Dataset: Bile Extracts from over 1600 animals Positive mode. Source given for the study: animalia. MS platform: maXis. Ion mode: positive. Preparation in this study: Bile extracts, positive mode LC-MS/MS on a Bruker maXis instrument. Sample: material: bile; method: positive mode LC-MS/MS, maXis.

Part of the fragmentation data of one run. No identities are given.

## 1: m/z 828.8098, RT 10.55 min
(158.9633, 26); (200.9508, 9); (216.9280, 33); (218.9200, 24); (226.9527, 100); (227.9612, 7); (260.9468, 6); (284.9134, 9); (294.9359, 12); (312.0496, 5); (315.1203, 5); (336.9205, 6); (352.9020, 19); (354.8938, 6); (362.9176, 15); (375.9380, 6); (378.9111, 5); (420.8405, 6); (420.8798, 10); (430.9188, 9); (555.4373, 7); (825.5865, 5)

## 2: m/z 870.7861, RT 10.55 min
(107.9669, 5); (132.9956, 4); (158.9619, 9); (200.9517, 13); (216.9236, 9); (218.9220, 6); (226.9038, 10); (226.9529, 100); (242.9368, 6); (256.8908, 5); (256.9602, 4); (294.9387, 10); (311.9350, 5); (323.1565, 4); (325.8800, 4); (326.9837, 5); (329.0378, 5); (330.0880, 4); (362.9176, 17); (369.1941, 5); (379.3426, 4); (396.9095, 7); (430.9199, 17); (464.8951, 5); (596.8139, 4)

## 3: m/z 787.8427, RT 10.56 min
(107.9726, 10); (108.9768, 6); (158.9623, 17); (162.0496, 8); (174.9495, 7); (175.0425, 10); (176.0696, 6); (200.9496, 15); (216.9250, 12); (226.9547, 100); (243.0307, 6); (243.9455, 14); (244.9707, 8); (311.2964, 6); (311.9528, 10); (312.0349, 7); (314.9443, 6); (376.9505, 6); (378.9135, 12); (379.9208, 8); (392.9573, 7); (430.9113, 13); (447.9017, 10); (463.2112, 7); (495.0455, 7); (515.0334, 7); (568.4285, 6); (649.6218, 6)

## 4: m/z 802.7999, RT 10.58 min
(158.9630, 12); (200.9545, 13); (226.9520, 100); (227.9532, 6); (244.0296, 3); (255.9729, 4); (270.9735, 5); (294.9374, 9); (324.8724, 4); (324.9025, 7); (326.8975, 4); (336.8948, 4); (352.9056, 4); (362.9198, 8); (363.9315, 4); (406.9447, 5); (430.9016, 7); (488.8803, 3); (663.1577, 3); (786.7736, 3)

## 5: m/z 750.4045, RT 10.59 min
(120.9854, 4); (135.0061, 10); (148.9750, 4); (158.9649, 11); (200.9556, 6); (216.9159, 13); (226.9543, 41); (227.9562, 5); (243.9403, 6); (270.9781, 11); (272.0498, 4); (275.9692, 4); (294.9377, 4); (299.1198, 6); (340.9639, 5); (342.8643, 4); (567.1995, 4); (588.8179, 4); (642.6526, 4); (695.3472, 4); (709.2656, 8); (709.3819, 100); (710.3759, 41); (711.3781, 42); (712.3683, 15); (713.3598, 5); (746.6622, 4); (750.4039, 11)

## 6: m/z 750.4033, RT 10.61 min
(142.9363, 5); (148.0450, 5); (158.9634, 15); (167.0500, 4); (216.9252, 12); (218.9216, 6); (226.9178, 7); (226.9541, 29); (270.9699, 16); (309.9963, 5); (337.8925, 5); (352.8942, 5); (420.9021, 5); (447.8995, 4); (693.3452, 7); (695.2061, 4); (709.1946, 6); (709.2396, 11); (709.3834, 100); (710.2754, 8); (710.3857, 41); (711.3815, 68); (712.3887, 14)

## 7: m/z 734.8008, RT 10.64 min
(134.9898, 6); (158.9674, 34); (200.9502, 10); (226.8869, 4); (226.9539, 100); (227.9327, 7); (243.9371, 5); (244.9777, 4); (260.0119, 4); (270.0094, 4); (270.9738, 7); (294.9298, 5); (327.1743, 5); (362.9222, 16); (430.9146, 4); (566.8282, 4); (597.4543, 4); (600.9750, 4); (673.4883, 5); (692.5045, 4); (732.5489, 4)

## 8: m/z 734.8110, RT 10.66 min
(107.9665, 5); (134.0246, 6); (135.0070, 6); (158.9674, 31); (176.0706, 5); (190.9244, 6); (200.9546, 22); (226.8538, 4); (226.9508, 100); (227.9528, 5); (238.9409, 5); (254.8834, 5); (256.9571, 4); (270.9773, 11); (294.9420, 6); (324.9008, 5); (336.9249, 5); (361.8777, 4); (362.9353, 4); (369.3407, 4); (392.8983, 5); (673.4940, 6); (691.4586, 4)

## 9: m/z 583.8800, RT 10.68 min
(107.9659, 23); (129.9784, 20); (158.9680, 50); (175.0388, 17); (176.0651, 78); (226.9499, 100)

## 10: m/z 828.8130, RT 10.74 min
(134.9987, 8); (149.0268, 5); (158.9538, 8); (158.9687, 10); (200.9542, 19); (216.9226, 55); (218.0496, 6); (218.9173, 13); (226.9511, 100); (270.9814, 14); (294.9268, 9); (336.9208, 9); (351.8077, 5); (352.8543, 8); (352.9027, 23); (354.9012, 9); (362.9206, 16); (420.8816, 11); (421.9002, 13); (437.8935, 8); (498.8994, 6); (556.8770, 5); (691.5164, 5); (826.6712, 5)

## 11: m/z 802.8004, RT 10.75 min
(135.0049, 7); (146.9861, 4); (158.9683, 18); (176.0343, 5); (200.9529, 15); (216.9253, 4); (226.9512, 100); (256.9570, 5); (270.9744, 5); (291.9998, 5); (294.1532, 4); (294.9382, 6); (321.8687, 4); (326.0136, 4); (336.9210, 5); (362.9210, 17); (392.8894, 5); (396.9872, 4); (430.8108, 4); (430.8981, 6); (492.9802, 4); (502.9728, 4); (799.5046, 4); (800.6454, 4)

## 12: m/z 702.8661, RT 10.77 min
(158.9663, 36); (226.9505, 100); (227.9086, 2); (227.9569, 3); (294.9367, 11); (298.0238, 2); (362.9293, 6); (430.9093, 2)

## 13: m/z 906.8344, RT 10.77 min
(134.9910, 2); (158.9649, 11); (226.9523, 100); (227.9478, 3); (227.9659, 3); (294.9357, 9); (311.0140, 3); (362.7933, 2); (362.8678, 3); (362.9214, 23); (430.9079, 29); (431.9060, 2); (498.8322, 2); (498.8669, 4); (498.9107, 9); (566.8895, 3)

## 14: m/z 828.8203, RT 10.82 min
(133.1127, 5); (158.9700, 15); (159.9457, 5); (200.9523, 8); (216.9224, 49); (226.9520, 100); (228.9561, 6); (270.9422, 6); (270.9716, 8); (283.9870, 7); (286.9028, 7); (294.9368, 16); (312.0364, 6); (336.9387, 6); (352.8697, 6); (352.9064, 15); (354.8992, 7); (362.9094, 11); (372.9161, 6); (388.9664, 7); (420.8748, 8); (421.9815, 6); (430.9012, 9); (447.1395, 6); (463.2911, 6); (503.4401, 6); (765.8038, 6); (825.6914, 6)

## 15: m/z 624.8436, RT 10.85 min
(95.0903, 3); (158.9618, 7); (177.0068, 3); (188.9835, 3); (216.9213, 17); (217.0795, 3); (218.9164, 4); (222.9090, 3); (226.9551, 29); (254.9917, 3); (282.9754, 3); (284.9066, 3); (289.9948, 3); (352.8977, 4); (354.9704, 3); (394.9730, 3); (455.9735, 5); (457.9762, 3); (477.9464, 5); (478.0120, 3); (540.0013, 12); (541.0128, 5); (557.9572, 4); (558.0135, 6); (622.0311, 100); (622.9810, 5); (623.0339, 21)

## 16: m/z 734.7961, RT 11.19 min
(134.0161, 7); (158.9642, 14); (175.0336, 7); (176.0596, 5); (226.9507, 100); (227.9579, 6); (243.9447, 5); (256.9103, 10); (270.9640, 6); (294.9410, 8); (342.9109, 5); (362.9211, 15); (392.8743, 5); (430.9174, 10)

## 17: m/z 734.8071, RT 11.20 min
(132.9874, 6); (149.0284, 5); (155.0298, 5); (158.0792, 5); (158.9669, 33); (172.9876, 6); (175.0331, 5); (226.8816, 5); (226.9513, 100); (227.9565, 5); (239.0996, 7); (256.9586, 16); (270.9704, 7); (291.9722, 5); (294.9431, 12); (324.9004, 10); (362.8838, 5); (362.9306, 19); (392.8728, 8); (430.9146, 5); (498.8964, 8); (664.5435, 6); (732.6510, 5)

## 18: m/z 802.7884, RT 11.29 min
(135.0001, 5); (158.9660, 28); (175.0392, 5); (219.1041, 6); (226.9032, 6); (226.9520, 100); (256.9212, 7); (294.9113, 5); (294.9466, 7); (324.8983, 5); (326.9525, 5); (328.9874, 5); (330.2191, 5); (349.2103, 5); (362.9184, 12); (397.1079, 5); (430.8844, 7); (430.9173, 10); (551.4885, 5); (800.6185, 6)

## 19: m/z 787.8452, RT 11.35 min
(135.0060, 16); (176.0659, 12); (200.9541, 8); (216.9290, 6); (226.9505, 100); (243.9070, 7); (243.9345, 6); (270.9668, 9); (294.9320, 9); (295.9224, 6); (311.0087, 7); (312.0195, 12); (312.9819, 6); (314.9868, 6); (336.1185, 6); (336.9245, 6); (377.8268, 6); (392.9132, 6); (430.8797, 6); (584.7080, 6)

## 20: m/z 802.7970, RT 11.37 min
(135.0061, 12); (158.9657, 22); (176.0588, 6); (200.9473, 4); (226.9518, 100); (241.9616, 4); (242.9409, 4); (255.0516, 6); (270.9752, 8); (294.9395, 11); (324.9090, 4); (362.9058, 7); (362.9324, 10); (392.7646, 4); (392.8833, 4); (430.9029, 9); (490.8872, 5); (712.6300, 4)

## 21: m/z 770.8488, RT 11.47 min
(134.9920, 2); (158.9643, 21); (226.9496, 100); (227.9400, 4); (227.9601, 3); (228.9524, 2); (294.9382, 8); (362.9250, 14); (430.8957, 3); (430.9166, 3); (498.8999, 3); (706.6353, 3)

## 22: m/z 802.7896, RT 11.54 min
(158.9645, 18); (184.0748, 5); (189.0454, 6); (226.9526, 100); (243.9461, 7); (270.0052, 4); (294.9373, 9); (298.0158, 5); (399.0610, 4); (430.9132, 6); (433.2625, 12); (532.9643, 7); (670.5594, 10); (670.6091, 22)

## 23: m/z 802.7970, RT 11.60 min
(135.0039, 6); (158.9387, 5); (158.9735, 9); (218.9193, 4); (226.8823, 4); (226.9022, 13); (226.9516, 100); (256.9704, 5); (262.9354, 5); (294.9330, 7); (297.9877, 7); (324.8459, 4); (324.8894, 4); (326.9071, 4); (358.9489, 7); (362.8641, 4); (362.9179, 19); (393.0097, 5); (430.9073, 10); (489.4094, 4); (670.6030, 7); (670.6450, 5); (671.6535, 4); (799.5843, 4)

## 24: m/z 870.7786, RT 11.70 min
(155.9130, 3); (158.9687, 15); (226.9007, 5); (226.9493, 100); (270.9752, 4); (292.9567, 4); (294.9224, 4); (294.9526, 8); (298.0208, 5); (319.2360, 3); (336.9224, 5); (362.9179, 13); (392.8852, 6); (393.0009, 3); (430.9120, 13); (449.0068, 4); (498.8864, 4)

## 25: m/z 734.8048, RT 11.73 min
(135.0091, 6); (158.9682, 38); (176.0636, 9); (205.0432, 4); (226.9505, 100); (227.9552, 6); (236.9222, 5); (256.9598, 7); (294.9439, 10); (324.0084, 6); (324.8878, 6); (325.0029, 5); (362.9263, 7); (588.9173, 5); (670.5569, 6); (731.6657, 8); (732.6217, 4)

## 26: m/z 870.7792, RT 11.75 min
(134.9958, 6); (158.0259, 6); (158.9508, 10); (158.9681, 20); (191.0177, 6); (226.9548, 100); (232.9696, 7); (270.9978, 6); (279.1553, 5); (294.9288, 18); (325.2132, 6); (328.9831, 6); (362.9233, 28); (363.9160, 6); (430.8802, 10); (430.9171, 15); (800.6570, 5)

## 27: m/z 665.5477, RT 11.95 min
(120.9918, 5); (135.0068, 6); (158.9650, 23); (159.9653, 6); (176.0660, 5); (202.9630, 5); (226.9523, 58); (228.9579, 7); (243.9418, 6); (252.9741, 7); (259.0244, 5); (326.9431, 6); (328.2156, 4); (665.5482, 100)

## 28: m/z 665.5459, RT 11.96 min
(158.9651, 33); (186.9968, 5); (226.9540, 69); (259.0746, 7); (327.0157, 5); (327.2459, 8); (339.2958, 6); (463.1962, 5); (665.5480, 100)

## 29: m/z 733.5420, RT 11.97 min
(135.0014, 6); (158.9654, 40); (175.0410, 6); (200.9283, 6); (200.9545, 7); (202.9962, 6); (226.9513, 100); (256.8825, 7); (256.9619, 11); (294.9488, 5); (362.9239, 13); (379.9069, 5); (392.8824, 5); (393.2475, 5); (394.9991, 5); (665.5432, 95); (666.4742, 6); (666.5460, 40); (667.5541, 6)

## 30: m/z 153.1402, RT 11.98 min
(96.0508, 6); (97.0811, 6); (111.0952, 19); (153.1413, 100)

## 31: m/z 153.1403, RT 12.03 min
(107.0580, 5); (112.1233, 6); (125.1115, 10); (137.1103, 9); (153.1393, 100)

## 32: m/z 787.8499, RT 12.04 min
(158.9527, 6); (158.9762, 7); (200.9580, 16); (214.9805, 5); (226.9537, 100); (228.9675, 6); (243.9417, 18); (270.9795, 8); (280.9849, 6); (294.9401, 11); (314.9801, 9); (362.9270, 9); (379.9301, 8); (404.9267, 9); (464.8747, 5); (647.8370, 5); (785.7072, 8)

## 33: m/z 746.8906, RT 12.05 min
(135.0041, 20); (136.0119, 7); (158.9648, 22); (200.9524, 100); (201.9472, 5); (203.0015, 6); (205.0411, 6); (226.9492, 30); (268.9334, 9); (270.9779, 60); (271.9842, 10); (294.9325, 7); (336.9117, 10); (336.9335, 12); (336.9840, 6); (338.9957, 5); (340.0182, 6); (342.9668, 6); (362.9240, 6); (406.9107, 6); (447.9005, 9)

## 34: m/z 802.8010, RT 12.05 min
(135.0053, 5); (158.9653, 22); (177.0139, 5); (200.9494, 8); (216.9043, 7); (226.9485, 100); (227.9643, 6); (243.9318, 5); (256.9516, 5); (270.9832, 10); (294.9366, 13); (295.9392, 5); (324.8880, 4); (326.9761, 5); (329.2081, 7); (362.9263, 14); (382.0735, 4); (392.9998, 4); (405.0548, 4); (430.8542, 6); (430.9209, 9); (463.1704, 4); (506.8590, 4); (665.5472, 24); (666.5661, 5); (666.9474, 5); (795.8646, 4)

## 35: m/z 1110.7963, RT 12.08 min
(158.9593, 13); (216.9292, 9); (226.9495, 88); (227.9593, 8); (243.9390, 5); (270.9695, 5); (294.9397, 26); (295.9362, 8); (362.8283, 6); (362.9183, 79); (363.9311, 7); (430.9131, 100); (431.9068, 8); (433.9839, 10); (490.8735, 6); (498.8925, 54); (522.9209, 6); (564.9691, 6); (566.8879, 24); (634.8234, 8); (634.8623, 18); (635.8901, 10); (669.5568, 7); (702.7978, 6); (702.8574, 17); (703.8608, 6); (770.8170, 6); (770.8799, 7)

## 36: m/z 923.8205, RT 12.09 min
(135.0046, 5); (158.9575, 11); (162.0424, 5); (162.0638, 6); (175.0260, 5); (200.9422, 11); (216.9320, 6); (226.9534, 100); (227.9558, 9); (243.9394, 18); (270.9789, 7); (280.8778, 6); (294.9376, 10); (336.9343, 9); (362.9296, 29); (363.9223, 5); (379.9152, 13); (421.9016, 5); (430.9080, 8); (446.9453, 5); (447.8553, 7); (447.8979, 24); (447.9991, 6); (456.9168, 5); (498.8959, 6); (566.9057, 9); (583.8884, 5); (855.4590, 5)

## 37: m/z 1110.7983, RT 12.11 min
(107.9701, 5); (158.9644, 11); (200.9516, 10); (218.0844, 5); (226.9526, 100); (292.9641, 8); (294.9208, 10); (294.9423, 25); (336.9332, 9); (362.8334, 7); (362.9266, 63); (430.9150, 82); (431.9146, 9); (498.8703, 21); (498.9067, 25); (499.9011, 9); (500.8828, 7); (566.8283, 11); (566.8906, 32); (604.8494, 6); (609.8949, 6); (634.8719, 12); (635.8802, 7); (639.0732, 6); (702.8542, 9); (709.8647, 9); (838.8391, 6); (906.8356, 8)

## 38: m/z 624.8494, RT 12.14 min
(148.9911, 3); (158.9689, 19); (200.9529, 21); (216.9259, 17); (218.9208, 10); (226.9545, 26); (249.9868, 3); (252.9360, 3); (270.9700, 3); (288.1416, 3); (290.9075, 3); (311.9279, 3); (331.9677, 6); (333.9495, 4); (393.9673, 5); (413.9667, 5); (415.9752, 4); (455.9468, 3); (475.9989, 8); (477.9998, 15); (495.9947, 3); (539.9474, 5); (539.9973, 14); (558.0282, 7); (621.8483, 4); (622.0322, 100); (622.9546, 4); (623.0255, 18)

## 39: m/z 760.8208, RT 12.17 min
(132.9804, 6); (158.9630, 41); (176.9691, 5); (184.0731, 50); (200.9517, 51); (216.9170, 40); (217.9358, 6); (218.9193, 23); (226.9531, 100); (227.9519, 10); (281.0024, 5); (284.9172, 7); (287.9170, 5); (294.9299, 6); (336.9084, 7); (336.9326, 7); (352.8888, 10); (362.9198, 12); (410.7825, 6); (420.8752, 6); (421.9101, 10); (422.2292, 5); (534.7645, 5); (540.8159, 5)

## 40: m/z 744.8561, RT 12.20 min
(135.0035, 5); (142.9491, 4); (146.9837, 4); (158.9413, 3); (158.9660, 12); (167.1608, 3); (184.0720, 4); (200.9529, 100); (216.9174, 3); (226.9498, 28); (235.9151, 3); (269.9988, 3); (270.9729, 7); (310.9279, 8); (336.8882, 4); (336.9266, 39); (337.9161, 5); (362.9044, 7); (378.9260, 6); (388.8463, 3); (404.9079, 7); (472.8993, 5); (538.5324, 3); (560.3790, 4); (560.4999, 40); (561.5022, 16); (684.4952, 20); (685.4996, 9)

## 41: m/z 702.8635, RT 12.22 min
(158.9658, 23); (226.9521, 100); (227.9573, 4); (294.9361, 3); (362.9264, 11); (430.9108, 4)

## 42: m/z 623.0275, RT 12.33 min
(125.9804, 6); (226.9503, 5); (236.9073, 6); (280.8981, 7); (282.8742, 6); (289.9471, 6); (290.9283, 7); (291.9232, 7); (309.9469, 6); (331.9565, 16); (333.9543, 8); (351.9565, 11); (353.9580, 8); (371.9616, 5); (393.9653, 28); (413.9781, 26); (415.9702, 18); (416.9533, 8); (455.9758, 18); (457.9946, 8); (475.9969, 17); (477.9817, 36); (540.0051, 100); (541.0052, 21); (557.9167, 8); (558.0179, 40); (559.0271, 6); (623.0330, 100)

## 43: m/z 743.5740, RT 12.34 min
(147.9807, 5); (158.9701, 12); (184.0722, 21); (200.9525, 21); (206.0561, 8); (226.9501, 11); (256.9041, 8); (280.8989, 6); (392.8722, 7); (406.8447, 6); (538.5127, 9); (539.4940, 6); (540.8692, 5); (560.4125, 13); (560.4984, 100); (561.3804, 6); (561.5042, 23); (562.5048, 8); (684.3771, 7); (684.4136, 8); (684.4976, 34); (685.4932, 23); (686.5024, 6)

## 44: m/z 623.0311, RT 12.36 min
(204.9728, 6); (269.9410, 5); (287.9519, 8); (289.9461, 7); (291.9410, 5); (331.9522, 15); (333.9478, 7); (351.9569, 5); (353.9585, 5); (371.9702, 5); (393.9153, 6); (393.9714, 26); (411.9863, 5); (413.9728, 17); (414.9548, 6); (415.9727, 14); (455.9224, 5); (455.9895, 26); (457.9732, 7); (475.9931, 20); (476.9940, 6); (477.9828, 33); (539.9068, 8); (540.0048, 100); (540.9998, 9); (557.9971, 25); (558.0272, 29); (623.0283, 76)

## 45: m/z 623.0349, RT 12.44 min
(269.9327, 4); (287.9465, 4); (289.9456, 11); (290.9274, 4); (291.9368, 5); (309.9566, 4); (311.9465, 7); (329.9561, 6); (331.9549, 12); (351.9597, 11); (353.9541, 5); (393.9685, 21); (394.9723, 4); (395.9641, 5); (413.9795, 21); (415.9684, 19); (455.9850, 21); (457.9907, 8); (475.9967, 26); (477.9865, 33); (478.9482, 6); (478.9949, 5); (496.0028, 4); (540.0070, 100); (541.0101, 13); (558.0144, 37); (559.0237, 6); (623.0319, 99)

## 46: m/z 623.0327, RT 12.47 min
(125.9943, 4); (245.9355, 5); (269.9349, 8); (287.9493, 5); (289.9430, 7); (290.9282, 4); (329.9513, 4); (331.9504, 11); (333.9573, 5); (351.9592, 12); (352.9462, 5); (353.9611, 6); (354.9431, 7); (393.9681, 22); (395.9614, 5); (411.9775, 4); (413.9760, 13); (415.9760, 15); (455.9879, 20); (457.9820, 7); (475.9908, 22); (477.9885, 35); (478.9688, 5); (540.0076, 100); (541.0079, 13); (541.9971, 4); (558.0161, 34); (623.0311, 93)

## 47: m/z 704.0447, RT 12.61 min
(438.4266, 8); (602.0152, 6); (622.0356, 13); (643.8499, 5); (644.0090, 100); (645.0222, 15); (645.9869, 5)

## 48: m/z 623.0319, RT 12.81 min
(269.9372, 6); (274.9315, 4); (287.9461, 5); (289.9430, 8); (290.9250, 6); (291.9399, 5); (329.9574, 5); (331.9538, 11); (333.9501, 5); (351.9596, 9); (352.9482, 5); (353.9551, 5); (373.9651, 4); (391.9743, 4); (393.9683, 25); (395.9654, 5); (413.9772, 17); (415.9717, 16); (455.9845, 22); (457.9839, 7); (475.9931, 22); (477.9893, 41); (478.9873, 7); (540.0059, 100); (541.0079, 11); (558.0178, 38); (559.0302, 4); (623.0320, 100)

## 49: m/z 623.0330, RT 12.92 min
(125.9930, 5); (247.9360, 4); (269.9337, 4); (287.9490, 4); (289.9421, 10); (290.9268, 5); (291.9359, 4); (329.9556, 4); (331.9528, 13); (333.9446, 4); (349.9656, 4); (351.9605, 9); (353.9560, 6); (373.9662, 5); (391.9727, 4); (393.9706, 23); (413.9723, 13); (415.9723, 13); (455.9847, 19); (457.9846, 8); (475.9915, 25); (477.9884, 41); (478.9934, 6); (540.0061, 100); (541.0090, 12); (558.0159, 32); (559.0198, 4); (623.0323, 85)

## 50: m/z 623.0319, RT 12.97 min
(125.9923, 4); (204.9780, 3); (269.9376, 4); (287.9475, 5); (289.9438, 7); (290.9259, 4); (291.9417, 5); (329.9590, 4); (331.9532, 11); (333.9480, 5); (351.9569, 8); (352.9494, 4); (353.9512, 6); (373.9599, 3); (393.9706, 18); (395.9687, 3); (413.9772, 15); (415.9697, 15); (455.9855, 18); (457.9799, 6); (475.9944, 22); (477.9901, 37); (478.9837, 4); (540.0061, 100); (541.0076, 13); (558.0154, 32); (559.0142, 5); (623.0323, 85)

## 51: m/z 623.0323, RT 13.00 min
(125.9955, 4); (269.9338, 4); (287.9467, 6); (289.9434, 6); (290.9268, 5); (291.9382, 5); (311.9498, 4); (329.9559, 4); (331.9542, 15); (333.9509, 5); (351.9612, 8); (352.9460, 5); (353.9531, 6); (373.9550, 4); (391.9716, 4); (393.9708, 18); (395.9612, 4); (413.9752, 14); (415.9777, 11); (455.9882, 22); (457.9827, 6); (475.9929, 21); (477.9893, 38); (478.9782, 4); (540.0065, 100); (541.0065, 12); (558.0171, 35); (623.0319, 92)

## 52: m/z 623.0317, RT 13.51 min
(248.9808, 4); (269.9395, 4); (287.9495, 6); (289.9404, 6); (290.9297, 4); (291.9384, 4); (309.9499, 3); (329.9551, 5); (331.9557, 12); (333.9488, 5); (349.9667, 3); (351.9612, 10); (352.9471, 4); (373.9629, 4); (391.9775, 3); (393.9695, 23); (395.9650, 4); (413.9767, 18); (415.9726, 14); (455.9848, 16); (457.9861, 6); (475.9929, 25); (477.9894, 39); (478.9823, 4); (540.0045, 98); (541.0071, 12); (558.0168, 35); (623.0325, 100)

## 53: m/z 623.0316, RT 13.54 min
(125.9919, 4); (204.9752, 4); (269.9368, 4); (274.9344, 3); (287.9445, 5); (289.9433, 6); (291.9375, 5); (309.9527, 4); (331.9531, 13); (333.9509, 4); (349.9625, 4); (351.9622, 6); (353.9529, 4); (371.9677, 3); (393.9700, 23); (395.9688, 5); (411.9805, 4); (413.9751, 13); (415.9722, 17); (455.9860, 19); (457.9827, 5); (475.9930, 23); (477.9865, 40); (478.9817, 6); (540.0060, 100); (541.0072, 11); (558.0153, 32); (623.0303, 90)

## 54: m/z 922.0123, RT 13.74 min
(371.1350, 5); (499.8167, 6); (677.9949, 6); (789.9875, 11); (922.0101, 100)
